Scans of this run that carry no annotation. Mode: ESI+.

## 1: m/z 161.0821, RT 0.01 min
[64.049, 28]
[68.050, 29]
[93.045, 59]
[95.061, 17]
[96.045, 23]
[119.061, 20]
[120.056, 80]
[121.064, 23]
[134.071, 17]
[161.082, 100]

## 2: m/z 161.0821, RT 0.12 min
[68.050, 37]
[79.030, 14]
[93.045, 75]
[95.061, 26]
[96.045, 25]
[119.060, 19]
[120.056, 89]
[121.064, 33]
[134.071, 26]
[161.082, 100]

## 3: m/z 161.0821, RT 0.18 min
[68.050, 36]
[79.029, 16]
[93.045, 66]
[95.061, 23]
[96.045, 27]
[119.060, 24]
[120.056, 86]
[121.064, 30]
[134.071, 18]
[161.082, 100]

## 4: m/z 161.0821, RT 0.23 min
[54.035, 15]
[68.050, 30]
[93.045, 60]
[95.061, 17]
[96.045, 24]
[119.061, 18]
[120.056, 75]
[121.064, 27]
[134.071, 24]
[161.082, 100]

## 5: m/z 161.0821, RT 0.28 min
[68.050, 36]
[69.045, 11]
[93.045, 66]
[95.061, 20]
[96.045, 22]
[119.061, 24]
[120.056, 85]
[121.064, 26]
[134.071, 16]
[161.082, 100]

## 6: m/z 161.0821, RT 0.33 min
[54.034, 12]
[68.050, 39]
[93.045, 59]
[95.061, 23]
[96.045, 25]
[119.061, 18]
[120.056, 81]
[121.064, 29]
[134.071, 17]
[161.082, 100]

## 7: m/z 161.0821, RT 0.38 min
[68.050, 39]
[79.030, 15]
[93.045, 69]
[95.061, 20]
[96.045, 18]
[119.061, 25]
[120.056, 88]
[121.064, 39]
[134.072, 21]
[161.082, 100]

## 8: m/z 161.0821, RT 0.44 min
[68.050, 34]
[79.030, 14]
[93.045, 69]
[95.061, 23]
[96.045, 24]
[119.061, 25]
[120.056, 77]
[121.064, 27]
[134.071, 16]
[161.082, 100]

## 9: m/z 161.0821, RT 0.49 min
[54.034, 12]
[68.050, 37]
[93.045, 58]
[95.061, 22]
[96.045, 24]
[119.061, 20]
[120.056, 82]
[121.064, 32]
[134.071, 16]
[161.082, 100]

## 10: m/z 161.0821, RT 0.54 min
[68.050, 40]
[79.029, 16]
[93.045, 66]
[95.061, 22]
[96.045, 25]
[119.061, 27]
[120.056, 79]
[121.064, 30]
[134.071, 20]
[161.082, 100]

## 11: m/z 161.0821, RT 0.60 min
[54.035, 15]
[68.050, 32]
[93.045, 62]
[95.061, 17]
[96.045, 23]
[119.060, 21]
[120.056, 83]
[121.064, 25]
[134.071, 18]
[161.082, 100]

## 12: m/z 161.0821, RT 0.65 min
[54.035, 14]
[68.050, 36]
[93.045, 66]
[95.061, 17]
[96.045, 23]
[119.060, 24]
[120.056, 86]
[121.064, 27]
[134.071, 17]
[161.082, 100]

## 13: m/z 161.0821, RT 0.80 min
[68.050, 38]
[79.030, 19]
[93.045, 64]
[95.061, 20]
[96.045, 25]
[119.061, 20]
[120.056, 84]
[121.064, 26]
[134.071, 19]
[161.082, 100]

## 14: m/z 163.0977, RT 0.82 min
[54.034, 100]
[81.045, 78]
[95.061, 7]
[113.964, 13]
[121.064, 10]
[122.071, 75]
[123.080, 7]
[136.087, 25]
[140.082, 9]
[163.098, 70]

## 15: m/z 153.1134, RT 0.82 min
[70.066, 14]
[85.076, 14]
[95.061, 24]
[109.076, 9]
[110.072, 13]
[111.080, 9]
[111.092, 40]
[112.087, 100]
[136.087, 44]
[153.113, 82]

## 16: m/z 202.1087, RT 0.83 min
[93.045, 5]
[120.056, 14]
[121.064, 4]
[161.082, 100]
[162.087, 5]
[179.093, 7]
[202.108, 11]

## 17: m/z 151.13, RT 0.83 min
[61.011, 100]
[69.935, 11]
[72.938, 18]
[90.948, 8]
[109.015, 28]
[120.941, 39]
[128.971, 15]
[135.928, 20]
[138.951, 18]
[146.981, 21]

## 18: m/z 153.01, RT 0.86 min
[61.011, 18]
[63.007, 15]
[79.022, 52]
[101.014, 34]
[109.011, 57]
[114.003, 11]
[118.016, 12]
[123.008, 100]
[141.016, 15]
[148.977, 15]

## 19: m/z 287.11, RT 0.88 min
[61.011, 4]
[62.019, 4]
[63.927, 25]
[79.022, 8]
[102.092, 11]
[150.951, 8]
[202.180, 4]
[208.883, 8]
[226.894, 4]
[287.110, 100]

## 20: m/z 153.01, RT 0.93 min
[61.011, 17]
[63.007, 10]
[79.022, 62]
[101.014, 36]
[109.011, 62]
[118.016, 11]
[122.941, 15]
[123.008, 100]
[141.016, 15]
[150.951, 11]

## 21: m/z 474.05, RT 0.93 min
[198.969, 90]
[215.971, 100]
[216.979, 59]
[234.990, 73]
[239.971, 80]
[240.979, 60]
[252.978, 20]
[264.979, 23]
[276.979, 24]
[281.982, 33]

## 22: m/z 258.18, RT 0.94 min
[114.091, 100]
[134.956, 38]
[135.957, 16]
[136.952, 15]
[150.951, 28]
[152.950, 18]
[152.967, 14]
[178.946, 16]
[198.969, 40]
[216.979, 17]

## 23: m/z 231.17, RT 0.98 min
[55.055, 5]
[61.011, 4]
[85.980, 45]
[114.091, 100]
[115.095, 5]
[131.118, 18]
[213.159, 10]
[214.144, 7]

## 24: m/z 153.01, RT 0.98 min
[61.011, 16]
[79.022, 59]
[101.014, 30]
[109.011, 52]
[118.016, 13]
[122.942, 13]
[123.008, 100]
[137.928, 9]
[141.016, 16]
[150.951, 11]

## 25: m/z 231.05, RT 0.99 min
[55.055, 6]
[85.980, 49]
[101.060, 5]
[114.091, 100]
[131.118, 20]
[213.160, 13]
[214.144, 5]
[231.048, 11]

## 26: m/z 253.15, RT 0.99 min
[61.011, 13]
[62.019, 3]
[78.014, 2]
[79.022, 1]
[174.952, 4]
[178.946, 3]
[179.954, 2]
[192.962, 28]
[253.152, 100]

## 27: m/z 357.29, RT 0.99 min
[61.011, 11]
[96.081, 15]
[114.091, 91]
[131.118, 30]
[209.165, 29]
[227.175, 100]
[244.202, 54]
[339.274, 10]
[340.259, 38]
[357.286, 52]

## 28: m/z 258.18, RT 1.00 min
[96.081, 17]
[114.091, 100]
[134.956, 51]
[135.957, 22]
[136.952, 23]
[150.951, 40]
[151.952, 20]
[152.949, 24]
[152.967, 23]
[178.946, 20]

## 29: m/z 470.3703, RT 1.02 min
[96.081, 21]
[114.091, 100]
[209.165, 42]
[227.175, 85]
[244.202, 48]
[322.249, 31]
[340.259, 42]
[357.286, 56]
[453.343, 29]
[470.369, 57]

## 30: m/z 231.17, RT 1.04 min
[55.055, 6]
[85.980, 14]
[101.060, 4]
[114.091, 100]
[115.095, 4]
[131.118, 20]
[213.159, 12]
[214.144, 6]

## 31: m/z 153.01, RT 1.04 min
[61.011, 16]
[79.022, 57]
[101.014, 33]
[109.011, 57]
[114.003, 10]
[118.016, 13]
[122.942, 11]
[123.008, 100]
[141.016, 16]
[150.951, 11]

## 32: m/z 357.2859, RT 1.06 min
[61.011, 13]
[96.081, 17]
[114.091, 93]
[131.118, 31]
[209.165, 26]
[227.175, 100]
[228.159, 13]
[244.202, 55]
[340.259, 33]
[357.286, 48]

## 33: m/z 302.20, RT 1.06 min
[61.011, 7]
[62.019, 100]
[71.930, 9]
[102.092, 51]
[123.117, 16]
[134.920, 7]
[151.959, 8]
[161.943, 13]
[179.954, 9]
[223.943, 18]

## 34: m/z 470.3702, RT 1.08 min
[96.081, 23]
[114.091, 100]
[209.164, 45]
[227.175, 85]
[244.202, 49]
[322.248, 38]
[340.259, 46]
[357.285, 52]
[453.342, 26]
[470.370, 50]

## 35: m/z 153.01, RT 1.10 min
[61.011, 14]
[79.022, 52]
[101.014, 31]
[109.011, 55]
[114.003, 10]
[118.016, 13]
[122.942, 10]
[123.008, 100]
[141.016, 17]
[150.951, 9]

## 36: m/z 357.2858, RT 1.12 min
[96.081, 14]
[114.091, 86]
[131.118, 31]
[209.165, 21]
[227.175, 100]
[244.202, 55]
[322.248, 12]
[339.275, 12]
[340.259, 33]
[357.286, 49]

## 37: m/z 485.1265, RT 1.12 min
[102.091, 5]
[190.024, 12]
[191.031, 7]
[192.139, 7]
[317.084, 90]
[318.084, 6]
[353.084, 5]
[460.767, 4]
[485.126, 100]

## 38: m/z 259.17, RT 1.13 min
[96.081, 11]
[114.091, 100]
[134.956, 16]
[136.952, 13]
[150.951, 14]
[152.949, 15]
[154.963, 7]
[178.945, 7]
[198.952, 7]
[206.117, 7]

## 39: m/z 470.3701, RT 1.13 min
[96.081, 30]
[114.091, 100]
[209.164, 44]
[227.175, 93]
[244.201, 50]
[322.249, 44]
[340.258, 52]
[357.285, 57]
[453.342, 41]
[470.369, 62]

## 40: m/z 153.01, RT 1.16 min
[61.011, 15]
[79.022, 57]
[101.013, 37]
[109.011, 59]
[114.003, 10]
[118.016, 13]
[122.942, 9]
[123.008, 100]
[141.016, 17]
[150.951, 10]

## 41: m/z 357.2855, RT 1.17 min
[96.081, 14]
[114.091, 93]
[131.118, 32]
[209.164, 23]
[227.175, 100]
[244.201, 53]
[322.249, 10]
[339.274, 10]
[340.258, 31]
[357.285, 48]

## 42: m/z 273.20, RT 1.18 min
[90.948, 7]
[105.917, 10]
[114.091, 100]
[115.095, 10]
[131.118, 8]
[133.948, 15]
[135.927, 8]
[142.086, 8]
[151.958, 19]
[195.948, 16]

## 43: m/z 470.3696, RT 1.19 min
[96.081, 22]
[114.091, 100]
[209.164, 52]
[227.175, 80]
[244.201, 43]
[322.248, 31]
[340.258, 47]
[357.285, 47]
[453.343, 26]
[470.368, 45]

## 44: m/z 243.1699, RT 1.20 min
[85.065, 35]
[113.060, 27]
[114.091, 100]
[115.095, 5]
[131.118, 14]

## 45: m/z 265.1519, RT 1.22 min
[61.011, 3]
[64.067, 4]
[79.022, 2]
[142.950, 15]
[176.969, 1]
[185.032, 2]
[186.939, 4]
[204.950, 2]
[204.966, 3]
[265.152, 100]

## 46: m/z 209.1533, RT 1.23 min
[55.055, 48]
[83.049, 100]
[83.086, 42]
[107.086, 31]
[109.101, 26]
[121.101, 65]
[123.117, 18]
[151.111, 35]
[167.143, 76]
[209.153, 19]

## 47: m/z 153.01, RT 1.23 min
[61.011, 14]
[79.022, 53]
[101.013, 31]
[109.011, 57]
[114.003, 9]
[118.016, 11]
[122.941, 11]
[123.008, 100]
[141.016, 16]
[150.951, 9]

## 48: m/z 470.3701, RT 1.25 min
[96.081, 22]
[114.091, 100]
[209.165, 46]
[227.175, 85]
[244.201, 48]
[322.248, 36]
[340.258, 44]
[357.285, 55]
[453.343, 29]
[470.370, 51]

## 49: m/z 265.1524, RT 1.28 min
[61.011, 9]
[79.022, 6]
[142.950, 46]
[160.951, 2]
[176.969, 2]
[185.033, 16]
[186.940, 10]
[204.950, 6]
[204.966, 9]
[265.152, 100]

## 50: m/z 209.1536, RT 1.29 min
[55.055, 51]
[83.050, 100]
[83.086, 44]
[107.086, 27]
[109.101, 27]
[121.101, 51]
[125.096, 18]
[151.112, 33]
[167.143, 74]
[209.153, 15]

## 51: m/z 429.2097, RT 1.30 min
[94.059, 1]
[103.050, 2]
[114.091, 2]
[168.135, 1]
[175.855, 2]
[195.782, 1]
[196.773, 2]
[337.807, 1]
[429.210, 100]

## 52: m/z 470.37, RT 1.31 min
[114.091, 100]
[209.165, 46]
[227.175, 88]
[244.202, 46]
[322.248, 38]
[340.259, 45]
[357.286, 60]
[452.359, 22]
[453.343, 28]
[470.369, 55]

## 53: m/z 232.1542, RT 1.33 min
[55.055, 5]
[96.081, 5]
[101.060, 5]
[114.091, 100]
[115.076, 4]
[115.095, 5]
[132.102, 18]
[214.144, 27]

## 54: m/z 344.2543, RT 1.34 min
[64.056, 5]
[89.060, 4]
[96.081, 5]
[114.091, 100]
[131.118, 17]
[227.175, 34]
[228.159, 12]
[244.202, 12]
[326.243, 11]
[327.226, 10]

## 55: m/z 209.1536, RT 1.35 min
[55.055, 57]
[83.050, 100]
[83.086, 46]
[100.112, 24]
[107.086, 33]
[109.065, 22]
[109.101, 33]
[121.101, 67]
[151.112, 39]
[167.143, 66]

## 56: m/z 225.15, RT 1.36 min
[62.019, 12]
[99.044, 28]
[107.086, 11]
[137.012, 27]
[146.996, 12]
[149.096, 8]
[155.022, 14]
[165.007, 100]
[166.008, 15]
[183.017, 13]

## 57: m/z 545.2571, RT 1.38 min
[275.074, 4]
[333.079, 7]
[335.094, 49]
[336.099, 4]
[545.257, 100]

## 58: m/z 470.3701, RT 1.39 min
[96.081, 22]
[114.091, 100]
[209.165, 48]
[227.175, 90]
[244.202, 45]
[322.249, 35]
[340.259, 44]
[357.286, 49]
[453.343, 28]
[470.370, 50]

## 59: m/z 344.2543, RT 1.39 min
[96.081, 6]
[114.091, 100]
[131.118, 20]
[227.175, 37]
[228.159, 13]
[244.202, 15]
[326.244, 16]
[327.226, 12]

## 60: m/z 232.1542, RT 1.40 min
[55.055, 6]
[96.081, 5]
[101.060, 4]
[114.091, 100]
[115.095, 5]
[132.102, 16]
[214.143, 26]

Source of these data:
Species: Euphorbiaceae
Mass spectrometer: Q-Exactive Plus
Preparation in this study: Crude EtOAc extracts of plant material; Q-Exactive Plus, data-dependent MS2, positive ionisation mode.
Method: Q-Exactive Plus, ddMS2, positive mode
Material: plant crude extract
Setting: New Caledonia
Extract: ethyl acetate
Title: New Caledonian Euphorbiaceae part1
Keywords: euphorbiaceae, new-caledonia
